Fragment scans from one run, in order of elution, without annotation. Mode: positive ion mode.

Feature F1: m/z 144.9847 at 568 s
103.956,1.67
121.965,100.00
122.966,1.49
123.964,2.19
131.961,37.21
132.963,2.40
133.961,1.94
144.981,28.52

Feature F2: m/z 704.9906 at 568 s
99.084,6.50
151.098,5.54
168.110,8.41
208.921,5.35
213.161,4.78
216.112,5.35
221.121,5.54
225.071,4.78
229.105,4.97
270.018,4.97
291.852,5.54
304.221,4.97
340.217,5.54
417.762,4.78
425.346,6.31
485.764,7.07
543.446,6.12
561.362,5.54
648.457,4.97
664.420,4.97
682.175,7.07
682.806,7.46
701.602,5.54
702.015,18.55
702.514,11.85
702.587,7.27
703.481,15.87
704.990,100.00

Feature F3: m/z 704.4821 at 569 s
89.060,2.71
101.077,3.69
117.088,4.66
208.136,3.36
217.104,3.69
283.260,11.71
290.162,3.25
290.957,3.36
291.855,4.88
305.160,4.56
445.771,2.82
476.937,3.47
506.352,3.47
518.849,3.36
530.337,2.93
533.855,2.93
611.900,2.71
646.180,3.25
667.457,3.47
669.446,3.15
675.617,2.82
682.474,3.47
701.491,8.46
702.014,9.76
702.133,4.45
702.474,3.04
702.536,6.73
704.486,100.00

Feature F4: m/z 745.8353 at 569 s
81.030,9.78
87.045,11.14
128.991,7.88
175.129,11.69
185.115,8.69
217.133,9.24
311.316,9.51
329.714,7.88
355.753,8.69
373.934,8.97
391.932,7.88
402.767,11.96
413.187,11.69
437.776,8.15
487.292,10.33
493.302,10.05
558.381,7.88
660.456,7.88
661.464,11.14
699.839,9.24
731.157,8.42
731.461,8.15
742.511,12.77
743.548,29.33
743.607,15.48
743.846,17.94
744.187,12.77
745.837,100.00

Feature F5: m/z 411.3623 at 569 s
95.056,3.65
105.069,3.65
111.116,3.90
131.081,3.40
150.103,4.03
154.970,3.02
157.096,2.77
163.117,5.54
169.104,2.89
169.189,4.28
171.101,3.14
171.122,4.78
173.135,4.90
181.078,2.89
187.146,3.02
199.146,3.02
203.102,3.14
243.172,2.77
249.184,3.52
303.820,3.65
311.273,3.65
327.908,3.90
345.827,3.02
379.040,4.53
390.237,3.02
409.181,6.92
409.284,2.89
411.362,100.00

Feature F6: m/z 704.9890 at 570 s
87.044,4.53
99.079,3.82
166.124,4.53
175.136,4.96
184.882,3.82
232.124,4.53
237.160,4.39
283.173,5.52
283.263,8.35
319.856,5.10
331.173,4.11
365.170,4.67
381.211,3.96
402.261,9.20
447.289,4.25
453.288,3.82
497.304,3.82
578.470,4.81
589.114,5.24
590.859,3.82
612.650,3.96
641.098,3.82
697.449,4.39
701.541,5.95
702.007,7.51
702.510,13.17
703.331,5.10
704.985,100.00

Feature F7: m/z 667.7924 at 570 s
80.949,13.19
99.078,17.45
108.085,37.87
135.080,12.34
137.110,14.47
153.068,12.34
175.133,28.09
177.117,12.34
204.155,12.34
215.147,14.89
234.829,14.89
239.169,12.34
255.154,13.62
267.159,13.62
268.862,22.14
283.258,19.15
302.227,15.32
311.194,13.62
389.263,15.74
447.297,14.47
495.314,13.19
611.499,16.17
619.383,15.32
664.471,14.04
665.428,17.45
665.576,29.79
665.644,15.74
667.798,100.00

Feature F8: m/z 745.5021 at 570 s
117.090,11.79
123.118,8.20
157.118,10.00
166.118,9.48
251.144,7.69
264.187,7.95
335.211,7.69
345.211,7.95
351.247,7.44
390.306,8.72
418.232,7.44
431.216,7.44
449.273,12.31
450.281,7.44
468.302,7.69
531.487,7.95
546.333,8.46
553.363,12.05
610.917,7.69
706.724,7.95
712.519,9.48
737.519,9.48
742.150,7.69
742.535,13.84
742.572,12.05
743.597,13.59
743.646,13.59
745.505,100.00

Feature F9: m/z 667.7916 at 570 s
102.092,4.30
103.078,4.43
108.086,4.83
137.106,7.65
175.133,4.70
179.120,5.10
180.119,5.37
195.147,6.44
195.796,4.43
196.145,4.56
215.152,4.56
231.165,4.70
233.168,9.40
253.842,4.43
273.184,10.20
283.264,4.30
295.214,4.83
363.919,4.83
399.241,4.30
426.286,6.04
447.287,6.58
660.582,5.10
664.456,4.56
665.348,5.10
665.469,5.77
665.596,5.10
665.955,6.84
667.790,100.00

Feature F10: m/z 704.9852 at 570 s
115.963,4.12
206.143,4.54
283.262,4.83
284.256,4.54
304.694,6.39
344.903,4.40
367.263,3.98
380.242,3.84
383.209,3.69
401.158,4.97
404.220,4.12
463.299,5.26
475.314,5.54
483.306,3.84
577.330,4.12
597.905,4.69
673.248,4.54
682.117,7.10
682.474,4.69
683.464,3.84
701.487,6.68
702.011,4.54
702.522,18.90
702.579,5.26
703.016,11.50
703.191,6.11
703.317,4.12
704.987,100.00

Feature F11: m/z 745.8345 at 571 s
87.042,10.84
108.084,7.14
137.104,8.62
186.121,8.37
217.102,6.90
298.871,7.88
312.175,9.11
342.193,12.81
381.752,11.82
390.310,8.62
411.133,6.90
420.960,9.85
455.973,7.88
467.812,8.37
475.364,7.14
497.356,8.87
552.332,7.88
578.515,6.90
647.763,11.08
679.455,12.56
682.980,8.13
715.474,7.39
741.928,7.39
742.023,8.87
742.517,9.36
743.570,23.65
744.196,7.14
745.831,100.00

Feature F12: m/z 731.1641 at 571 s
115.975,8.23
128.089,9.11
241.143,7.94
274.860,14.12
280.175,9.71
284.151,10.30
368.686,7.94
371.247,11.18
389.269,10.59
395.229,8.82
403.236,8.53
481.348,8.53
505.259,7.94
505.325,10.30
540.358,8.23
543.376,8.23
673.808,9.41
704.475,15.29
704.974,9.11
727.511,22.65
728.015,26.18
728.080,8.53
728.503,18.52
729.228,9.11
729.458,8.53
729.517,16.47
729.581,10.00
731.161,100.00

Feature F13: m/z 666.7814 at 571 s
99.079,29.76
108.088,24.43
131.068,33.59
177.122,26.71
224.170,22.90
244.168,37.40
250.118,23.67
255.157,25.20
260.147,24.43
277.212,22.13
283.263,44.26
285.224,27.49
312.109,22.13
408.250,22.13
439.198,23.67
452.728,22.90
514.372,24.43
520.326,25.95
630.940,23.67
634.169,27.49
647.934,35.89
657.733,25.95
662.737,25.20
663.466,83.98
663.517,30.54
664.441,37.40
664.724,24.43
666.780,100.00

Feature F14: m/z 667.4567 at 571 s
87.042,6.38
108.086,11.55
157.119,4.62
175.137,5.71
215.149,6.38
233.160,4.21
235.160,4.48
247.835,4.89
258.153,4.35
267.165,6.11
279.254,4.75
302.208,4.21
306.206,8.56
307.700,4.62
329.689,4.48
359.229,4.21
385.236,4.21
475.215,4.35
476.012,4.08
520.034,4.21
525.358,5.16
535.329,4.35
632.614,4.89
664.459,9.65
665.416,4.48
665.475,4.89
665.953,8.15
667.459,100.00

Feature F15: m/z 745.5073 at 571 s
81.030,9.06
117.086,10.62
158.125,10.94
175.132,16.57
233.177,14.69
236.167,8.44
244.163,23.75
264.227,9.69
327.144,9.06
395.260,10.32
412.369,12.82
438.809,10.94
441.967,11.25
447.307,12.50
460.375,9.38
487.312,9.06
554.371,12.82
555.352,11.88
589.742,12.19
668.115,8.75
669.567,10.00
682.510,19.07
721.349,10.62
730.495,8.75
743.056,9.06
743.552,9.06
743.847,14.37
745.500,100.00

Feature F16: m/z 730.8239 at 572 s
81.031,8.53
99.078,7.46
101.059,7.20
139.071,7.73
161.023,6.93
177.012,9.33
215.152,10.93
227.203,9.07
235.155,6.93
238.880,7.46
395.134,7.73
417.053,7.20
428.825,7.46
486.145,7.20
533.862,7.73
554.516,8.53
567.404,8.53
568.379,8.80
655.958,8.53
690.997,9.33
691.582,8.53
703.414,8.53
726.995,32.27
727.504,48.52
727.618,7.20
728.014,7.73
728.529,12.27
730.829,100.00

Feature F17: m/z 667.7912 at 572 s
117.090,12.90
166.125,5.41
173.132,4.37
175.125,4.58
207.031,3.64
247.840,4.48
264.172,3.54
292.230,3.95
325.227,4.79
331.219,4.89
379.744,3.54
385.232,3.95
445.274,5.10
446.831,4.06
474.354,3.54
491.327,5.10
516.855,3.95
540.396,3.54
561.347,5.10
620.583,4.48
664.445,8.33
665.394,7.80
665.449,4.68
665.528,9.47
665.808,3.75
665.951,10.30
666.201,7.60
667.789,100.00

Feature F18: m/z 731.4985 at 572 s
108.084,12.92
200.062,12.50
219.135,15.83
243.162,12.50
247.822,15.00
286.989,14.17
291.860,14.17
307.702,15.41
331.233,15.00
337.213,12.50
380.750,17.08
393.259,18.34
449.295,13.75
505.315,15.00
563.349,15.41
583.910,14.17
644.973,13.75
647.934,16.66
702.018,15.00
716.492,12.92
727.504,22.92
728.001,22.50
728.508,15.83
729.491,18.75
729.520,22.09
729.587,17.92
729.855,16.25
731.499,100.00

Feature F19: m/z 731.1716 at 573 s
81.031,4.75
95.089,5.27
108.082,5.80
133.085,5.10
166.122,5.10
202.035,5.10
215.149,5.10
251.080,5.10
253.154,7.03
291.868,8.09
359.229,5.45
428.789,4.92
446.314,6.50
515.875,5.98
518.331,5.45
551.727,5.98
561.364,5.27
647.447,5.45
660.510,5.10
682.473,5.45
702.479,5.27
727.514,8.97
727.616,6.33
727.995,8.44
728.862,6.15
729.447,5.45
729.585,15.47
731.164,100.00

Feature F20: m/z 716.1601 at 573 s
80.946,45.61
108.080,68.44
133.086,66.69
160.128,57.92
175.131,91.23
195.152,49.14
215.143,77.18
243.823,61.41
244.180,57.92
247.825,68.44
273.185,52.64
331.200,64.91
351.198,47.36
353.263,45.61
378.787,56.13
394.237,61.41
406.253,50.89
417.775,47.36
486.363,66.69
583.887,59.66
637.421,56.13
660.467,56.13
682.491,57.92
697.193,54.39
712.530,61.41
712.572,45.61
713.537,100.00
714.547,49.14

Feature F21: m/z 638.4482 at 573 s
96.090,4.54
109.101,4.74
123.049,4.17
154.116,4.17
163.076,6.63
175.095,5.68
192.127,4.17
196.059,4.93
201.126,4.17
279.165,5.68
283.261,10.99
309.312,4.54
315.288,4.17
331.226,3.98
349.222,4.93
373.199,4.35
390.331,4.17
415.190,4.17
418.350,4.74
463.219,4.54
479.257,4.54
507.144,4.17
525.391,7.20
569.280,3.98
635.392,5.11
635.514,10.42
635.984,8.90
638.448,100.00

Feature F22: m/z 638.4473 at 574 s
87.045,3.01
166.092,3.27
188.119,3.01
193.002,4.71
193.082,3.14
236.096,3.01
267.115,3.80
269.171,3.27
271.116,3.80
275.848,3.80
283.276,4.19
305.104,3.53
335.115,3.01
378.124,3.40
396.175,3.14
418.345,3.14
458.359,3.27
473.176,4.19
527.053,3.01
536.359,3.53
623.236,4.45
627.860,3.67
633.667,3.93
634.662,4.06
635.506,7.20
635.965,12.04
636.466,9.42
638.447,100.00

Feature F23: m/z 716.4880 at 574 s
87.044,26.56
108.083,14.49
115.074,15.45
166.127,17.87
215.155,16.90
301.198,15.45
305.214,14.97
316.906,15.45
318.225,14.49
321.258,15.93
347.177,13.04
353.232,13.52
395.766,12.55
438.279,12.55
438.796,14.00
447.307,13.04
470.349,14.49
499.854,14.97
599.386,12.55
660.958,18.36
667.797,15.45
668.125,15.45
674.047,13.04
713.485,20.77
713.540,19.80
713.791,19.80
714.831,12.55
716.494,100.00

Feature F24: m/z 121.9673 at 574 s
103.351,6.43
121.964,100.00

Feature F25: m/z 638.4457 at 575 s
85.108,3.15
89.063,2.73
120.062,2.31
133.084,2.73
179.110,2.52
185.893,2.41
205.079,2.73
247.826,2.94
256.121,2.41
279.120,2.94
283.263,6.93
295.156,2.52
312.935,2.31
337.711,2.62
392.741,2.31
437.213,2.41
473.377,2.62
519.273,3.15
566.341,3.67
623.546,2.41
624.920,3.04
635.417,3.88
635.513,8.29
635.977,7.03
636.297,3.25
636.476,8.81
636.586,3.25
638.447,100.00

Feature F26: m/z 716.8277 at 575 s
115.079,26.89
132.995,20.01
139.073,18.63
218.975,20.01
244.166,22.76
253.189,23.45
257.171,25.52
309.120,20.01
315.123,20.01
325.326,21.38
337.174,18.63
363.906,22.07
496.840,18.63
615.115,17.94
638.470,19.32
656.450,20.01
660.456,20.01
682.486,28.96
685.940,22.07
713.474,24.14
713.561,36.57
713.828,20.01
714.453,17.94
714.822,22.76
715.058,22.07
715.098,21.38
715.232,22.76
716.828,100.00

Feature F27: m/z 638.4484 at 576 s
80.947,1.44
125.098,2.12
155.067,2.12
264.282,1.50
267.114,2.12
282.261,1.56
283.263,10.17
300.786,1.75
345.739,1.62
350.131,1.87
373.934,2.19
399.115,1.81
401.308,1.50
438.275,1.56
467.137,1.56
513.326,1.75
536.347,3.00
543.105,1.93
543.398,2.00
605.292,1.50
619.455,1.69
635.402,1.69
635.506,1.62
635.968,7.99
636.464,5.74
636.519,1.44
636.712,1.75
638.446,100.00

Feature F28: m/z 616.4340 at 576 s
212.918,29.52
226.914,25.68
227.925,20.50
243.942,22.68
245.933,36.89
247.929,44.53
248.916,19.40
254.923,18.58
266.923,23.77
269.936,39.62
274.929,33.33
289.942,26.22
290.926,25.42
311.945,22.68
331.956,23.77
333.949,22.95
334.940,20.76
349.962,33.33
351.961,19.68
393.968,27.32
413.980,26.78
415.969,21.03
475.991,61.47
477.984,50.83
540.009,53.03
558.024,57.08
614.420,18.85
616.435,100.00

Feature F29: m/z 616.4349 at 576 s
212.918,10.22
225.932,11.55
227.929,8.90
228.908,11.02
229.920,14.07
245.935,31.47
246.919,18.73
247.934,13.28
267.940,27.49
269.937,16.20
274.931,11.69
287.947,11.02
289.946,21.25
290.928,15.00
309.952,25.10
311.945,13.15
329.957,14.21
331.953,27.76
393.971,24.83
413.977,14.34
455.983,13.42
476.000,12.48
477.984,12.35
540.006,44.21
558.018,20.19
614.453,9.03
614.586,8.76
616.436,100.00

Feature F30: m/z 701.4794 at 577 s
80.948,12.95
81.031,19.17
101.096,13.47
172.107,13.47
173.075,40.38
206.135,15.02
244.161,16.57
247.172,13.98
331.205,13.47
343.900,16.57
350.724,17.09
373.238,13.47
394.360,16.57
401.232,22.80
459.241,21.23
477.309,13.98
491.316,16.57
575.369,13.98
621.387,15.02
633.271,16.05
665.440,24.87
670.494,14.50
697.497,16.57
698.269,22.28
699.199,21.76
699.510,32.62
699.555,20.71
701.475,100.00
